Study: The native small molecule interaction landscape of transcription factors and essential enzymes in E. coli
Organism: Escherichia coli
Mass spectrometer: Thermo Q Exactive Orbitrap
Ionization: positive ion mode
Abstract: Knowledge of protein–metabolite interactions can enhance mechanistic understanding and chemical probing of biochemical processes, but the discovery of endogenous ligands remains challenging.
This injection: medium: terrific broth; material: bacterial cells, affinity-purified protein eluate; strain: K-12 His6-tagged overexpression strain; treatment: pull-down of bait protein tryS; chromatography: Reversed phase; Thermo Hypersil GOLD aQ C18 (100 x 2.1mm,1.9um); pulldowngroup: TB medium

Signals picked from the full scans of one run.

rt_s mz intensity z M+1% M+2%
68 695.849 1.6e5 - - -
68 144.138 1.2e5 - - -
68 1031.778 1.2e5 - - -
68 881.852 1.1e5 - - -
70 116.143 1.2e6 1 12 -
70 426.867 3.4e5 - - -
70 164.143 2.6e5 - - -
70 178.158 2.4e5 - - -
70 199.216 2.4e5 - - -
70 917.925 2.3e5 - - -
70 1085.888 2.2e5 - - -
70 158.154 1.6e5 - - -
70 396.847 1.2e5 - - -
71 186.109 3.3e6 - - -
71 118.157 3.1e5 - - -
71 564.964 1.7e5 - - -
71 330.050 1.5e5 - - -
71 510.850 1.4e5 - - -
71 500.858 1.3e5 - - -
71 224.086 9.1e4 - - -
72 170.177 2.3e5 - - -
72 498.992 1.8e5 - - -
72 477.010 1.0e5 - - -
72 1191.849 9.1e4 - - -
73 330.845 2.3e5 - - -
73 344.019 8.7e4 - - -
73 228.901 8.7e4 - - -
74 140.959 1.2e5 - - -
75 183.185 3.8e5 - - -
75 142.966 1.1e5 - - -
75 942.750 7.2e4 - - -
77 265.361 1.2e5 - - -
77 120.123 7.5e4 - - -
78 290.852 2.5e5 - - -
78 396.817 1.1e5 - - -
78 186.221 9.6e4 - - -
79 239.088 8.9e4 - - -
79 436.808 7.7e4 - - -
83 128.915 9.2e4 - - -
83 265.136 8.6e4 - - -
84 128.993 1.0e5 - - -
85 224.881 2.4e5 - - -
86 184.888 3.0e5 - - -
86 260.063 1.1e5 - - -
86 1391.373 8.2e4 - - -
86 143.154 7.9e4 - - -
90 297.212 2.8e5 - - -
90 282.044 9.5e4 - - -
91 118.088 2.6e5 - - -
91 469.147 1.4e5 - - -
91 265.133 1.3e5 - - -
92 531.148 7.3e4 - - -
94 257.219 7.9e5 1 14 -
94 363.183 1.3e5 - - -
105 932.700 7.3e4 - - -
108 265.364 1.3e5 - - -
110 265.136 1.4e5 - - -
111 162.906 9.1e4 - - -
111 235.332 8.6e4 - - -
116 155.920 9.7e4 - - -
116 265.359 8.7e4 - - -
116 220.894 7.9e4 - - -
119 326.858 7.2e4 - - -
120 164.127 2.3e5 - - -
123 144.927 8.2e5 - - -
123 250.891 2.1e5 - - -
123 203.242 8.7e4 - - -
124 184.919 1.8e5 - - -
125 126.127 9.1e4 - - -
127 290.883 2.0e5 - - -
127 356.855 8.5e4 - - -
127 146.925 7.2e4 - - -
128 396.847 8.0e4 - - -
134 492.403 1.7e5 - - -
138 118.088 1.4e5 - - -
140 217.048 9.8e4 - - -
141 199.073 9.4e4 - - -
141 154.922 7.7e4 - - -
145 709.150 1.3e5 - - -
150 156.990 1.2e5 - - -
150 115.964 8.4e4 - - -
150 261.073 7.9e4 - - -
151 218.082 2.5e5 - - -
154 304.096 1.3e5 - - -
154 116.962 1.1e5 - - -
154 302.034 7.6e4 - - -
156 120.138 8.0e4 - - -
159 321.167 3.2e5 - - -
159 216.050 1.1e5 - - -
160 302.100 2.9e5 - - -
164 323.163 1.3e5 - - -
166 177.055 2.0e5 - - -
166 362.194 1.4e5 - - -
166 192.052 7.7e4 - - -
166 242.029 7.4e4 - - -
168 118.088 2.0e5 - - -
168 265.132 1.5e5 - - -
169 279.084 8.6e4 - - -
170 157.988 1.3e5 - - -
173 118.156 1.9e5 - - -
174 203.242 7.9e4 - - -
175 364.189 7.6e4 - - -
178 204.251 7.6e4 - - -
182 118.157 1.8e5 - - -
182 156.078 1.2e5 - - -
186 293.172 9.7e4 - - -
191 204.251 8.8e4 - - -
193 141.102 1.3e5 - - -
193 203.243 8.7e4 - - -
197 235.335 9.7e4 - - -
200 235.139 8.3e4 - - -
204 480.298 7.2e4 - - -
206 118.089 1.9e5 - - -
206 265.133 1.5e5 - - -
207 164.127 2.2e5 - - -
210 372.285 8.6e4 - - -
210 132.138 7.4e4 - - -
218 265.130 1.2e5 - - -
219 118.157 2.1e5 - - -
219 118.090 8.9e4 - - -
222 252.119 8.9e4 - - -
223 150.127 3.2e5 - - -
227 170.177 1.6e5 - - -
228 199.216 4.1e5 - - -
228 531.148 9.1e4 - - -
234 118.088 2.2e5 - - -
238 469.147 1.5e5 - - -
245 128.953 1.2e6 - - -
247 235.140 1.0e5 - - -
248 118.158 1.1e5 - - -
251 203.243 1.1e5 - - -
252 118.157 2.3e5 - - -
257 118.156 1.7e5 - - -
264 118.089 2.1e5 - - -
265 265.365 1.3e5 - - -
265 389.282 1.1e5 - - -
268 178.158 2.2e5 - - -
269 403.176 2.8e5 1 19 -
270 203.248 3.4e5 - - -
271 156.078 8.5e4 - - -
273 118.088 2.2e5 - - -
280 298.215 1.0e5 - - -
282 363.183 2.8e5 1 19 -
282 118.156 2.6e5 - - -
282 369.313 2.3e5 - - -
282 235.333 1.2e5 - - -
284 292.180 8.5e4 - - -
289 164.143 1.3e5 - - -
291 124.109 2.8e5 - - -
291 118.088 2.6e5 - - -
296 203.242 1.1e5 - - -
297 480.298 1.2e5 - - -
298 192.174 7.3e4 - - -
302 317.210 7.6e4 - - -
302 468.331 7.4e4 - - -
309 381.190 8.0e4 - - -
315 118.157 2.6e5 - - -
315 203.243 8.7e4 - - -
316 300.264 9.5e4 - - -
316 183.149 9.1e4 - - -
321 397.136 1.2e5 - - -
321 536.234 8.3e4 - - -
321 363.147 7.7e4 - - -
326 279.263 1.5e5 - - -
326 369.150 7.9e4 - - -
328 116.143 5.4e6 1 9 -
329 105.138 1.1e5 - - -
330 366.149 9.5e4 - - -
331 383.329 2.0e5 - - -
331 265.134 1.4e5 - - -
337 403.176 2.7e5 - - -
338 525.083 7.2e4 - - -
339 118.087 1.7e5 - - -
339 168.945 8.4e4 - - -
339 274.909 8.3e4 - - -
339 242.284 7.6e4 - - -
340 146.153 1.2e5 - - -
342 180.096 5.1e5 - - -
342 178.158 3.2e5 - - -
342 118.089 3.0e5 - - -
342 186.109 2.3e5 - - -
342 235.143 1.7e5 - - -
342 235.336 1.5e5 - - -
342 218.190 8.0e4 - - -
343 128.953 8.1e5 - - -
344 297.212 6.8e5 - - -
345 246.068 2.6e5 - - -
345 286.061 2.1e5 - - -
345 265.361 1.5e5 - - -
348 124.109 3.0e5 - - -
349 234.917 9.8e4 - - -
351 392.025 8.4e4 - - -
352 469.147 1.4e5 - - -
352 186.221 7.5e4 - - -
353 363.183 2.6e5 - - -
353 203.242 7.8e4 - - -
354 156.990 7.2e4 - - -
356 118.088 3.1e5 - - -
357 265.366 1.1e5 - - -
358 480.298 1.6e5 - - -
361 118.156 3.5e5 - - -
362 235.332 1.9e5 - - -
362 287.232 9.1e4 - - -
370 267.246 8.1e4 - - -
371 386.373 1.3e5 - - -
372 516.316 9.3e4 - - -
375 268.256 1.9e5 - - -
375 397.345 1.6e5 - - -
378 265.132 1.3e5 - - -
380 265.365 1.4e5 - - -
380 324.169 9.5e4 - - -
382 118.088 3.9e5 - - -
382 209.201 1.3e5 - - -
382 203.242 1.1e5 - - -
385 118.157 3.7e5 - - -
386 152.070 7.3e4 - - -
387 298.215 9.1e4 - - -
387 232.087 8.3e4 - - -
387 401.108 7.3e4 - - -
389 128.953 1.0e5 - - -
392 458.338 1.5e5 - - -
394 118.157 4.5e5 - - -
394 425.376 3.3e5 - - -
394 235.335 2.8e5 - - -
394 363.147 2.1e5 - - -
394 445.125 9.9e4 - - -
395 218.189 7.8e4 - - -
396 474.333 7.9e4 - - -
397 364.148 3.0e5 - - -
397 361.149 2.8e5 - - -
397 483.381 1.0e5 - - -
399 265.362 1.4e5 - - -
399 359.133 7.3e4 - - -
400 118.156 4.7e5 - - -
401 366.149 2.1e5 - - -
401 192.174 1.2e5 - - -
401 397.137 8.5e4 - - -
402 365.147 3.6e5 - - -
402 241.230 9.3e4 - - -
405 425.376 3.0e6 1 27 -
405 441.371 7.0e5 - - -
405 235.139 2.7e5 - - -
405 369.150 2.3e5 - - -
405 293.243 9.7e4 - - -
405 324.170 7.8e4 - - -
405 342.196 7.7e4 - - -
405 877.817 7.3e4 - - -
406 550.268 1.8e5 - - -
406 468.331 1.6e5 - - -
406 265.131 1.3e5 - - -
407 118.087 4.4e5 - - -
407 651.388 2.6e5 1 32 -
407 534.354 1.8e5 - - -
407 667.382 1.2e5 - - -
407 117.986 7.8e4 - - -
407 709.154 7.4e4 - - -
409 321.183 2.0e6 - - -
409 118.156 5.5e5 - - -
409 367.148 4.7e5 - - -
409 353.207 1.7e5 - - -
409 516.315 1.1e5 - - -
409 363.131 8.3e4 - - -
414 578.380 2.8e5 - - -
414 403.109 1.3e5 - - -
414 203.243 1.1e5 - - -
414 118.225 7.3e4 - - -
415 116.143 2.6e6 1 9 -
415 265.136 1.2e5 - - -
415 368.151 8.2e4 - - -
416 401.108 8.1e4 - - -
417 622.406 2.2e5 - - -
417 1067.416 9.3e4 - - -
419 123.091 1.3e5 - - -
420 329.246 1.0e5 - - -
420 118.259 9.9e4 - - -
420 337.178 9.5e4 - - -
420 164.143 9.3e4 - - -
421 1067.353 1.5e5 - - -
421 547.413 1.3e5 - - -
421 121.130 1.1e5 - - -
422 516.316 1.4e5 - - -
422 220.246 1.4e5 - - -
422 258.216 1.0e5 - - -
426 118.088 5.3e5 - - -
426 319.167 2.6e5 - - -
427 322.185 3.1e5 - - -
428 343.294 1.1e6 1 19 -
428 460.409 8.5e5 1 19 -
428 118.157 6.8e5 - - -
428 444.415 4.2e5 - - -
428 363.131 1.6e5 - - -
428 118.020 9.8e4 - - -
432 265.131 1.3e5 - - -
432 192.174 1.0e5 - - -
435 365.133 1.2e5 - - -
435 181.131 1.1e5 - - -
436 469.403 2.2e8 1 28 3
436 485.397 5.2e7 1 26 3
436 501.392 1.9e7 1 24 4
436 501.408 7.9e6 1 27 9
436 517.402 2.2e6 1 27 -
436 533.397 7.2e5 1 43 -
436 390.264 4.2e5 - - -
436 574.264 2.6e5 - - -
436 406.259 2.3e5 - - -
436 789.528 2.1e5 - - -
436 124.109 1.1e5 - - -
437 523.373 5.4e5 1 26 -
437 710.459 1.3e5 - - -
438 504.294 5.1e5 - - -
439 488.299 3.1e6 1 34 6
439 409.161 1.3e6 1 23 -
439 526.276 1.0e6 - - -
439 527.423 1.7e5 - - -
439 121.130 9.1e4 - - -
440 525.428 9.7e5 - - -
442 569.395 2.5e5 1 39 -
443 515.423 1.4e7 1 32 5
443 531.418 3.3e6 1 29 -
443 547.413 1.7e6 1 37 -
443 518.422 2.7e5 - - -
443 155.154 1.8e5 - - -
443 152.070 1.2e5 - - -
444 118.157 6.6e5 - - -
444 483.418 3.2e5 - - -
445 513.429 5.2e5 - - -
446 293.243 1.1e5 - - -
446 290.268 8.7e4 - - -
448 292.180 1.5e5 - - -
449 365.132 9.6e4 - - -
449 333.204 9.5e4 - - -
450 477.379 1.3e6 - - -
450 118.090 4.2e5 - - -
450 468.331 1.0e5 - - -
450 241.230 9.1e4 - - -
451 583.410 6.9e5 1 38 -
451 557.454 5.4e5 - - -
452 488.313 2.0e6 - - -
452 504.307 7.1e5 - - -
452 235.336 3.4e5 - - -
452 450.300 2.2e5 - - -
452 909.600 1.4e5 - - -
452 203.243 9.6e4 - - -
454 529.439 7.4e7 1 34 4
454 545.433 1.9e7 1 35 5
454 561.428 1.2e7 1 36 6
454 497.433 3.8e6 1 27 -
454 513.428 9.3e5 1 31 -
454 488.441 4.8e5 - - -
454 564.429 2.0e5 - - -
454 466.295 1.5e5 - - -
455 516.331 5.1e6 1 33 -
455 532.326 1.4e6 1 34 -
455 554.307 5.7e5 - - -
455 437.192 5.1e5 - - -
455 548.432 3.0e5 - - -
457 689.532 9.1e5 - - -
457 105.138 1.4e5 - - -
457 118.259 1.2e5 - - -
458 733.558 8.4e5 - - -
458 279.263 3.5e5 - - -
458 503.400 1.5e5 - - -
460 777.585 5.2e5 - - -
460 597.425 2.3e5 - - -
460 152.070 1.5e5 - - -
461 543.454 1.7e7 1 33 4
461 559.449 4.6e6 1 37 7
461 575.444 3.3e6 1 33 5
461 265.364 1.3e5 - - -
461 258.216 8.8e4 - - -
462 877.776 1.4e5 - - -
462 293.242 1.2e5 - - -
462 405.277 1.1e5 - - -
463 511.449 7.6e5 - - -
463 141.107 1.9e5 - - -
463 297.211 1.5e5 - - -
463 192.174 1.4e5 - - -
464 541.460 4.0e6 1 32 -
464 557.454 1.2e6 - - -
464 573.449 9.0e5 - - -
464 164.143 1.3e5 - - -
464 1067.408 7.4e4 - - -
467 242.283 9.8e6 1 17 2
467 118.156 8.1e5 - - -
467 235.139 3.6e5 - - -
468 257.219 4.2e6 1 15 -
469 677.537 1.3e6 1 34 -
469 118.088 8.7e5 - - -
469 693.531 7.4e5 - - -
469 709.526 6.5e5 1 63 -
469 576.416 2.5e5 - - -
470 585.486 3.0e6 1 29 -
470 617.475 8.1e5 - - -
470 601.481 7.3e5 - - -
472 235.336 4.6e5 - - -
473 525.465 8.9e5 1 42 -
473 557.453 3.7e5 - - -
473 319.190 2.1e5 - - -
473 199.216 1.1e5 - - -
474 629.512 1.4e6 1 37 -
